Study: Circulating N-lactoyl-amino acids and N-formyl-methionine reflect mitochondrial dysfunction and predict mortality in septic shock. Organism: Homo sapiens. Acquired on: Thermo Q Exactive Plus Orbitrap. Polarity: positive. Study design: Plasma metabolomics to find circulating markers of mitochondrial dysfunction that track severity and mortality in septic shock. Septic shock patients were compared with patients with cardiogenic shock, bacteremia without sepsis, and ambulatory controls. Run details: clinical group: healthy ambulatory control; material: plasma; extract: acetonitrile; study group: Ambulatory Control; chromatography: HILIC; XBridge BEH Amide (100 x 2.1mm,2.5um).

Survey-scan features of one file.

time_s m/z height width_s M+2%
269 585.270 1.0e5 7 -
269 353.192 8.1e4 7 -
269 198.974 8.1e4 5 -
269 255.134 5.9e4 6 -
269 237.123 5.1e4 5 -
269 120.066 4.4e4 10 -
269 130.078 4.2e4 5 -
269 117.102 4.0e4 22 -
269 200.164 2.7e4 15 -
270 122.081 8.0e5 9 -
270 175.058 6.3e5 6 -
270 88.076 4.7e5 22 -
270 204.087 4.4e5 9 -
270 184.058 4.2e5 6 -
270 162.076 3.2e5 7 -
270 104.992 2.2e5 26 -
270 129.102 1.6e5 9 -
270 186.076 1.5e5 7 -
270 277.116 1.2e5 9 -
270 192.102 1.1e5 7 -
270 415.114 8.8e4 5 -
270 126.055 8.7e4 15 -
270 213.063 4.8e4 6 -
270 97.065 4.8e4 15 -
270 115.095 3.6e4 24 -
270 135.080 3.6e4 16 -
270 171.076 2.9e4 13 -
270 592.368 2.8e4 5 -
272 114.055 5.9e5 7 -
272 168.063 4.8e5 6 -
272 262.038 4.7e5 11 -
272 260.053 4.2e5 7 -
272 132.066 4.0e5 6 -
272 306.002 2.7e5 10 -
272 154.047 1.8e5 6 -
272 170.117 1.4e5 6 -
272 230.139 1.3e5 7 -
272 191.081 1.3e5 6 -
272 147.022 1.1e5 5 -
272 189.073 8.9e4 7 -
272 121.040 7.2e4 5 -
272 188.049 6.2e4 9 -
272 141.041 4.3e4 12 -
272 215.064 4.3e4 5 -
272 173.071 4.0e4 17 -
272 234.087 3.9e4 16 -
272 235.946 3.6e4 5 -
272 176.029 3.4e4 5 -
272 206.067 3.3e4 25 -
272 120.102 3.0e4 5 -
272 153.066 2.9e4 16 -
273 102.055 7.8e5 12 -
273 148.043 7.2e5 5 -
273 85.028 4.3e5 6 -
273 222.097 4.3e5 9 8
273 124.087 3.7e5 39 -
273 301.038 2.8e5 5 -
273 87.026 2.7e5 6 -
273 151.058 2.5e5 6 -
273 204.044 2.3e5 6 -
273 333.046 1.8e5 5 -
273 219.972 1.7e5 5 -
273 177.988 1.7e5 5 -
273 247.079 1.6e5 5 -
273 359.124 1.6e5 7 -
273 243.139 1.3e5 5 -
273 163.053 1.3e5 22 -
273 240.120 1.3e5 5 -
273 217.118 1.3e5 5 -
273 146.027 1.3e5 7 -
273 220.151 1.2e5 5 -
273 222.155 1.2e5 5 -
273 430.161 1.2e5 7 -
273 159.065 1.0e5 6 -
273 151.055 9.9e4 5 -
273 356.141 9.7e4 13 -
273 76.039 8.8e4 9 -
273 189.123 8.5e4 5 -
273 157.061 7.7e4 5 -
273 284.020 7.6e4 9 -
273 219.136 7.1e4 5 -
273 137.071 6.5e4 7 -
273 172.040 6.3e4 5 -
273 391.005 6.2e4 5 -
273 358.997 5.2e4 5 -
273 288.087 4.7e4 5 -
273 321.976 4.7e4 6 -
273 386.124 4.7e4 5 -
273 105.000 4.3e4 5 -
273 74.024 3.9e4 11 -
273 245.037 3.8e4 10 -
273 105.052 3.8e4 6 -
273 252.107 3.3e4 5 -
273 289.071 3.2e4 6 -
273 225.207 3.2e4 6 -
273 261.076 3.0e4 12 -
274 194.022 8.1e5 9 -
274 246.095 4.9e5 5 -
274 200.128 3.6e5 6 -
274 228.117 3.1e5 5 -
274 424.079 1.8e5 6 -
274 251.981 1.8e5 7 -
274 224.113 1.3e5 6 -
274 433.070 8.9e4 10 -
274 365.055 6.4e4 5 -
274 253.977 5.9e4 5 -
274 142.123 5.6e4 23 -
274 327.983 5.4e4 7 -
274 174.076 3.5e4 10 -
274 120.056 3.1e4 71 -
274 263.055 2.9e4 13 -
275 446.061 1.2e5 5 -
275 195.113 1.1e5 5 -
275 209.996 6.6e4 5 -
275 73.076 5.8e4 11 -
275 309.939 5.3e4 5 -
277 196.985 2.0e5 10 -
277 144.927 8.8e4 5 -
277 107.967 6.8e4 23 -
278 273.121 4.8e5 7 -
278 260.149 2.5e5 5 -
278 328.139 2.1e5 11 -
278 299.136 1.6e5 5 -
278 275.196 1.6e5 5 -
278 350.121 1.4e5 16 -
278 258.144 8.1e4 6 -
278 399.043 5.0e4 7 -
279 309.178 8.0e5 6 -
279 128.953 3.4e5 7 -
279 182.058 3.2e5 6 -
279 236.162 2.6e5 6 -
279 352.244 2.4e5 5 -
279 262.178 1.8e5 6 -
279 334.159 1.4e5 11 -
279 343.927 1.1e5 5 -
279 70.065 5.8e4 14 -
280 317.207 1.5e5 8 -
280 345.089 9.0e4 5 -
280 199.180 6.2e4 26 -
280 392.287 4.5e4 17 -
281 118.101 6.8e5 4 -
281 118.077 5.1e5 8 -
281 118.073 4.9e5 8 -
281 490.990 3.3e5 7 -
281 152.068 1.9e5 7 -
281 317.056 1.8e5 14 -
281 104.099 9.5e4 14 -
283 118.097 3.0e5 10 -
283 118.074 2.7e5 8 -
283 449.005 2.1e5 10 -
283 104.101 1.6e5 16 -
283 129.102 8.8e4 5 -
283 506.964 4.6e4 7 -
284 427.023 6.3e5 8 -
284 178.086 4.2e5 7 -
284 243.984 2.2e5 11 -
284 638.052 1.8e5 8 -
284 98.096 1.3e5 7 -
284 228.232 4.4e4 9 -
284 188.139 3.9e4 5 -
285 799.109 3.7e5 7 -
285 643.379 3.1e5 5 -
285 94.065 2.3e5 7 -
285 648.334 2.2e5 5 -
285 177.134 1.5e5 5 -
285 670.316 1.1e5 5 -
286 228.010 8.0e5 11 -
286 307.026 5.5e5 8 -
286 126.066 1.6e5 7 -
286 616.070 1.3e5 8 -
286 258.108 1.1e5 6 -
286 185.004 1.0e5 10 -
286 636.086 9.2e4 6 -
286 323.000 8.5e4 13 -
286 147.117 8.4e4 6 -
286 206.028 7.7e4 7 -
286 179.005 6.9e4 6 -
286 348.068 6.1e4 7 -
286 385.003 5.2e4 7 -
286 279.159 3.6e4 15 -
286 101.035 3.1e4 9 -
287 226.045 6.6e5 7 -
287 95.049 6.2e5 7 -
287 204.063 4.5e5 6 -
287 118.065 3.8e5 7 -
287 148.114 3.0e5 10 -
287 121.065 2.4e5 7 -
287 183.078 2.0e5 6 -
287 349.073 1.9e5 7 -
287 843.073 1.9e5 8 -
287 495.075 1.8e5 8 -
287 107.049 1.4e5 8 -
287 306.030 1.4e5 12 -
287 148.047 1.4e5 7 -
287 246.095 1.2e5 6 -
287 134.060 1.1e5 8 -
287 150.055 9.8e4 6 -
287 221.075 9.6e4 11 -
287 137.060 9.4e4 6 -
287 241.079 8.8e4 5 -
